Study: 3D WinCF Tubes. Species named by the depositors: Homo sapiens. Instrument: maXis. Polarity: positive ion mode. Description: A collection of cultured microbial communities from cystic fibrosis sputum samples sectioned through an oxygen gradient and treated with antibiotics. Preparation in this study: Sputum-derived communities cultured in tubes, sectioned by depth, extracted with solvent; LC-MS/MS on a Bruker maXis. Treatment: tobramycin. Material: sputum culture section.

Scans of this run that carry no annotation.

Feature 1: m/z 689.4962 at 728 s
689.4949=100
577.3685=23
465.2484=17
578.3755=15
226.9514=11
549.4908=10
687.4427=9
687.6062=9
241.0711=9
367.2140=7
271.1936=7
687.6766=7
175.1347=6
99.0751=6
276.0272=6
415.8105=6
240.0699=6
307.1993=6
433.1297=6
687.4888=6
450.3802=6
193.0441=5
619.6397=5
561.8710=5
579.3852=5
686.6666=5
195.0712=5
269.2330=5
316.8484=5
591.3782=5
674.7551=5
279.0741=5
317.2024=5
314.1332=5
675.4782=5
364.2449=5

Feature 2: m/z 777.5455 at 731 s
777.5446=100
775.5294=46
316.1146=34
267.0898=32
239.0885=28
285.0949=25
146.9793=22
336.1369=22
318.1379=20
109.0726=17
721.4739=17
90.9765=16
184.0704=16
245.1791=16
216.0032=15
304.2069=15
372.1753=15
306.1447=14
671.8411=14
500.0063=13
601.5215=13
533.2615=13
249.0753=13
575.5071=13
184.0938=12
489.9978=12
597.4818=12
598.4914=12
222.0808=12
334.1264=12
285.1241=12
726.5977=12
311.3281=11
366.2015=11
269.0962=11
603.3644=11

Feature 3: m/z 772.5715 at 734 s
772.5687=100
184.0728=30
391.2814=25
480.3332=19
226.9515=19
425.2740=17
294.1308=16
267.0877=15
161.1107=15
381.1567=13
238.0784=13
117.0833=13
526.3480=13
124.0811=12
570.8552=12
770.6766=12
278.1392=12
209.1834=11
361.2768=11
540.3313=11
769.5512=11
97.0965=11
442.3422=11
382.1587=11
135.1088=11
753.0475=11
169.0846=10
266.1369=10
407.1012=10
425.3092=10
715.5111=10
265.0695=10
467.2329=10
498.3308=10
350.1999=10
110.0715=10

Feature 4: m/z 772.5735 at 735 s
772.5740=100
391.2845=40
164.0104=33
392.2854=28
770.5655=23
480.3297=19
393.2921=17
397.2306=16
79.0478=16
133.0790=16
109.0730=15
260.1337=15
305.1241=15
350.1905=15
323.1291=15
493.3144=15
267.0904=15
279.1561=14
770.6807=14
194.1237=14
340.1537=14
195.1415=14
436.2940=13
628.5671=13
298.0129=13
619.2219=13
756.6714=13
184.0690=13
341.3059=13
657.5757=13
119.0559=12
166.0820=12
178.1209=12
379.2744=12
769.5045=12
322.1302=12

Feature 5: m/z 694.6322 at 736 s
691.5170=100
692.5182=65
579.3916=24
580.3876=23
694.6270=19
691.5905=10
158.9712=8
206.0477=8
691.3309=8
691.8568=8
132.0033=7
580.4739=7
209.1123=7
594.8035=7
374.2044=7
689.4923=7
511.2456=7
97.0968=6
509.3910=6
226.9512=6
360.2247=6
364.3338=6
582.4091=6
319.2961=6
579.4624=6
690.5889=6
561.4448=6
351.2490=6
448.4816=5
581.3972=5
253.1121=5
363.1812=5
385.1271=5
494.4365=5
307.2076=5
467.2511=5

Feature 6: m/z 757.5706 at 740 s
184.0735=100
757.5725=45
691.5113=25
221.0834=12
299.0600=11
755.5256=11
235.1195=9
151.0664=9
195.0083=9
86.0915=8
695.0786=8
755.6610=8
332.9696=8
359.0223=8
755.7260=8
211.2392=8
281.0548=8
382.3041=8
470.2648=8
619.5684=8
341.0203=8
432.2097=8
487.3720=8
225.0471=7
124.0839=7
183.9436=7
442.2353=7
754.5367=7
531.4796=7
690.5726=7
353.1368=7
504.1197=7
521.5088=7
503.1305=7
519.0286=7
544.3564=7

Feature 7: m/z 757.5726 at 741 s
184.0729=100
757.5746=70
355.0748=17
299.0597=13
89.0550=11
645.4436=11
220.9612=11
646.4476=11
185.0824=10
129.0939=10
239.0959=10
235.0617=10
691.5167=10
588.4749=9
714.6163=9
195.0029=9
362.3562=9
207.0336=9
223.0554=9
225.0390=9
429.0824=8
503.1075=8
753.5794=8
673.5156=8
233.0302=8
689.5084=8
282.0558=8
347.2484=8
86.0944=8
134.0142=8
251.2498=8
173.0165=7
619.3018=7
176.0656=7
319.1864=7
689.6228=7

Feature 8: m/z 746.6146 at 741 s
184.0744=100
605.5500=61
743.6544=45
634.4357=42
234.1848=40
109.1085=38
277.2191=37
157.1195=36
309.2951=35
594.4213=35
675.5699=35
299.3084=35
323.3018=34
602.5517=33
111.0419=33
549.3728=32
590.5117=32
606.5717=32
156.8281=31
216.9256=31
546.0975=31
611.5053=31
649.5166=30
709.3876=30
89.0588=29
532.8696=29
389.2699=28
445.2549=28
158.1228=28
241.1938=28
689.4984=27
176.1342=27
261.2188=27
482.8758=27
602.4060=27
215.1666=26

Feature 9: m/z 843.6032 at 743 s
843.6138=100
297.0962=46
783.5833=39
279.0907=39
782.5573=29
732.3303=22
110.0671=20
784.5950=19
83.0580=18
409.2510=18
117.0895=18
395.1527=18
570.3079=17
115.0826=17
475.2670=17
839.5634=17
780.6236=16
298.1023=16
389.2083=16
763.6604=16
169.1876=15
235.0997=15
389.2397=15
598.4951=15
774.5980=15
812.4325=15
444.2958=15
243.9382=15
783.7926=15
841.7131=15
553.3365=14
841.3614=14
472.1907=14
531.3022=14
723.5132=14
184.0746=14

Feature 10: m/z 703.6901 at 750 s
184.1033=100
632.6640=16
185.1199=14
145.0747=13
631.5942=13
406.3677=12
203.0958=12
206.1558=11
265.2095=11
215.1871=11
682.7264=11
185.0918=11
322.2791=11
233.0652=10
279.2408=10
280.2383=10
325.2554=10
700.6926=10
593.4765=10
218.1662=10
378.3461=10
459.3435=10
635.6242=10
226.9897=9
302.0739=9
684.6631=9
364.3140=9
508.1025=9
307.2337=9
462.3865=9
644.7168=9
499.2461=9
125.0184=9
375.1125=9
520.4521=9
312.0965=8

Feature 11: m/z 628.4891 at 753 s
560.5003=100
561.5024=55
562.5131=24
263.2369=13
250.1699=12
314.2791=12
221.9905=10
217.1040=10
326.7812=10
355.2804=10
176.0654=9
279.9926=9
417.0334=9
145.1203=9
151.1543=9
226.9559=9
418.0936=9
516.4230=9
576.5089=8
299.0261=8
439.1220=8
115.0747=7
595.5406=7
610.0062=7
217.0366=7
245.2330=7
124.0816=7
252.8907=7
625.3361=7
625.6593=7
503.2941=7
561.1999=7
251.0511=7
495.8431=7
283.0411=6
284.8131=6

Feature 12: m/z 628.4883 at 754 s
560.4987=100
561.5040=31
562.5047=11
119.0814=6
542.4772=5
257.2487=5
166.0532=5
90.9746=5
570.1711=5
550.2928=5
561.0092=5
560.2891=5
253.2122=5
158.9655=4
434.9479=4
304.2554=4
421.2724=4
522.5192=4
558.9723=4
560.6514=4
611.5561=4
162.9883=4
298.9767=4
382.9439=4
164.0305=4
313.2704=4
356.2988=4
625.4876=4
626.7261=4
343.7363=4
586.5251=3
286.9698=3
543.4639=3
557.0471=3
502.9308=3
560.3502=3

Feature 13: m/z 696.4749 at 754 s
560.5022=100
561.5097=44
253.0703=19
694.6291=18
124.0855=12
693.5232=11
225.0746=11
562.5112=10
694.5145=10
327.1380=8
464.9667=8
411.1903=8
516.7552=7
561.6120=7
580.3791=7
505.8819=7
352.2504=7
409.9537=7
430.3253=7
601.5443=7
113.0171=6
187.1461=6
329.1738=6
554.4509=6
162.0430=6
406.2952=6
685.1482=6
694.7976=6
628.5240=6
133.0578=6
218.1089=6
279.1904=6
322.2177=6
692.5025=6
336.9810=5
553.3187=5

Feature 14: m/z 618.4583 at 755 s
560.5013=100
561.5061=27
616.1349=24
616.5815=16
80.9463=14
370.3550=12
357.0554=12
241.1002=12
615.6418=12
287.0197=11
557.5104=11
596.6483=11
162.0503=11
560.5723=10
562.5284=10
148.9326=9
287.1611=9
615.5114=9
192.9830=9
303.0512=9
356.0655=9
614.6360=9
575.2983=8
223.0833=8
345.9800=8
121.1028=8
331.2176=8
585.9367=8
591.2852=8
148.0591=8
497.2663=8
427.6851=8
286.0472=8
321.9637=7
401.0424=7
430.4068=7

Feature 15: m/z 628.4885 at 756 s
560.5017=100
561.5064=40
562.5093=12
563.5177=6
626.6509=5
561.5897=4
560.7697=4
245.2353=4
109.0706=4
176.0648=3
626.4830=3
369.1979=3
215.1569=3

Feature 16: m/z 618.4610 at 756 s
560.5026=100
561.5026=56
357.0688=18
616.5627=17
257.2266=15
562.5076=15
80.9430=15
453.1822=14
388.2100=13
268.0148=13
425.0198=13
614.3719=12
614.1649=12
304.0615=11
386.1134=11
561.0616=11
186.9016=11
558.4936=11
144.1396=11
242.1043=11
437.0611=11
224.0828=11
278.9781=11
424.0109=11
333.2695=10
558.0850=9
615.5402=9
271.2955=9
560.3367=9
272.0064=9
367.2982=9
585.5248=9
401.9757=8
615.5845=8
616.4381=8
76.0263=8

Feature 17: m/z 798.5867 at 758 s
798.5941=100
560.5037=47
561.5046=27
620.5922=23
562.5121=18
264.2688=18
184.0723=15
698.6119=15
632.3188=14
613.4570=14
190.1144=12
719.2933=12
575.3387=12
304.9641=12
269.0578=11
120.9635=11
253.0695=11
437.2864=11
86.0969=11
164.0030=11
794.5685=11
376.9469=11
181.0470=10
107.9774=10
201.1123=10
265.1729=10
265.2660=10
343.1811=10
604.6119=10
686.4441=10
783.6349=10
295.1076=10
317.2034=10
737.4802=10
742.5146=9
795.5662=9

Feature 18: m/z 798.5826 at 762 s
798.5828=100
560.4973=23
561.5020=14
348.1436=10
795.6113=10
796.1625=9
603.5879=9
783.6534=8
141.0603=8
253.0695=7
128.0785=7
259.1514=7
115.0847=7
621.5800=6
258.7809=6
796.6226=6
181.0487=6
686.4652=6
175.0397=6
518.9031=6
593.4966=6
189.0679=6
795.6652=6
415.9437=5
614.0155=5
785.6191=5
603.5359=5
697.9544=5
770.2335=5
226.9480=5
439.2653=5
562.5536=5
560.5516=5
775.5555=5
795.5377=5
393.0453=5

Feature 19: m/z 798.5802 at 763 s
798.5793=100
349.1464=17
560.5013=11
252.2654=8
264.2604=8
686.4484=8
348.1457=7
181.0430=7
119.0849=6
602.5907=6
795.5803=6
302.1382=6
132.0977=6
202.9609=6
327.1418=6
599.5054=6
662.5372=5
207.0595=5
517.1989=5
118.0847=5
621.5715=5
208.9000=5
118.1258=5
418.3367=5
604.0045=5
317.0939=5
117.0651=5
116.0071=4
195.0031=4
795.6667=4
282.1356=4
560.1672=4
184.0708=4
258.0093=4
664.4984=4
783.6483=4

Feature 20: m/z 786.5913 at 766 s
184.0721=100
279.0851=25
297.0941=21
786.5898=12
560.5055=12
353.1544=10
124.9936=10
185.0756=9
783.5568=9
280.0844=8
186.0722=7
579.5327=7
251.0903=7
577.5085=7
146.9780=6
167.0706=6
102.0603=5
409.2167=5
148.0816=5
269.0943=5
245.2116=5
189.0861=5
207.0914=5
208.0994=5
233.0854=5
101.0680=5
246.0185=5
194.0606=5
784.5656=5
156.8411=4
647.5041=4
183.1363=4
289.1438=4
129.8251=4
341.1260=4
372.1651=4

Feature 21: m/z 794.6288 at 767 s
348.1429=100
302.1354=35
181.0485=31
258.1452=26
560.5049=25
304.1592=22
404.2037=22
184.0656=21
790.5501=19
349.1473=18
331.1293=17
253.0718=14
687.4662=12
792.5634=12
146.9830=12
405.2071=12
327.1421=12
406.2244=11
112.0862=11
275.1443=11
367.1849=10
124.9298=10
293.0988=10
455.0086=10
330.1272=10
110.0665=10
286.1471=10
351.1446=10
366.1496=10
595.2043=10
476.3313=10
174.0094=9
223.0586=9
226.9469=9
309.1516=9
423.2139=9

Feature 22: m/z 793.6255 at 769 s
348.1436=100
790.5490=45
349.1496=42
258.1488=38
404.2065=33
304.1545=33
184.0721=32
279.0833=30
791.5442=27
181.0471=26
297.0967=24
302.1405=23
110.0677=22
789.5441=21
405.2146=21
666.4910=21
305.1636=19
560.4995=17
189.0977=16
112.0863=15
476.1768=15
790.6568=15
465.3941=14
353.1939=14
639.5038=14
791.5665=14
120.9562=13
261.1620=13
328.9817=13
491.2687=13
611.4510=13
477.3271=13
101.0675=13
305.9559=13
561.5129=13
188.0686=12

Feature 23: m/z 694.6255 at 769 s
253.0698=100
209.0790=32
163.0740=25
181.0468=24
327.1433=18
309.1349=16
207.0627=15
235.0582=14
694.6246=11
181.0812=11
271.0804=11
191.0702=10
439.2669=9
560.4954=8
235.1146=6
561.5048=6
153.0546=6
225.0790=4
135.0779=4
179.0666=4
176.8537=3
133.0620=3
173.1484=3

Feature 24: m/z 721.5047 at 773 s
685.4292=100
719.5454=48
719.4801=23
605.5432=21
591.4761=18
686.4442=18
606.5439=16
717.5071=16
607.3918=16
475.4882=16
185.0793=15
553.3447=15
179.1854=15
666.4767=15
524.2421=14
120.9673=14
181.9447=14
317.0215=14
718.5163=14
609.4138=14
718.5573=14
551.3184=13
627.5468=13
388.9810=13
577.5085=13
390.9674=13
362.8762=12
576.5153=12
606.6101=12
680.1664=12
146.9814=12
234.1680=12
681.5150=12
147.0103=12
123.1107=12
264.9282=12

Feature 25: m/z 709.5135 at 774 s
663.4553=100
607.3906=87
551.3230=65
706.5137=54
495.2657=43
664.4562=42
552.3265=41
705.5204=39
608.3931=29
323.1671=24
494.5663=23
496.2520=22
593.3901=20
610.4104=20
435.3620=15
191.1263=14
495.3536=14
533.5178=13
338.0616=13
338.9431=13
216.9183=12
335.1856=12
366.9165=12
609.4580=12
663.8723=12
225.8235=12
253.0727=12
258.1387=12
287.1513=12
303.2191=12
333.1998=12
191.0961=12
385.8743=12
471.2713=12
496.3584=12
107.9604=12

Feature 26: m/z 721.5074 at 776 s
685.4346=100
607.3908=13
663.4473=11
495.2635=10
718.5515=8
664.4563=7
184.0777=7
552.3417=7
551.3275=7
591.4943=5
186.1250=5
686.4294=5
577.5286=5
291.2083=4
605.5414=4
216.9216=4
476.3607=4
277.9861=4
219.9183=4
495.1908=4
320.2013=3
315.1877=3
608.4064=3
685.5923=3
123.1109=3
689.6046=3
97.0984=3
296.1068=3
669.0206=3
718.6768=3
412.0939=3
595.4414=3
599.5035=3
547.5545=3
666.4770=3

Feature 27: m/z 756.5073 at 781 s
184.0714=100
98.0672=26
97.0722=19
607.3899=17
663.4561=17
101.0735=16
687.4412=14
664.4548=14
495.2570=13
94.0611=12
552.3315=12
551.3270=10
95.0696=9
685.4276=9
176.0695=8
298.0178=7
71.9801=7
617.5142=7
146.9788=7
216.9152=7
304.0120=6
619.4998=6
546.4650=6
702.4039=6
703.5232=6
95.0549=6
663.5182=6
754.6256=6
323.3026=5
687.6208=5
753.5910=5
374.2558=5
753.2200=5
497.2734=5
608.3855=5
686.4561=5

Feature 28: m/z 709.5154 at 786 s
551.3292=100
607.3896=87
663.4517=65
608.3928=43
552.3285=40
495.2667=36
496.2714=24
664.4596=24
553.3303=22
665.4666=16
497.2657=15
609.3963=15
643.5312=14
591.4943=14
162.9959=12
350.2683=12
591.5474=12
179.1803=11
387.0276=11
208.2126=11
663.5914=11
218.9199=11
205.0464=11
346.0399=11
704.4511=10
352.0228=10
149.0858=9
543.9458=9
631.4377=9
226.9544=9
323.2176=9
439.2076=9
552.4398=9
644.5338=8
161.1333=8
549.7892=8
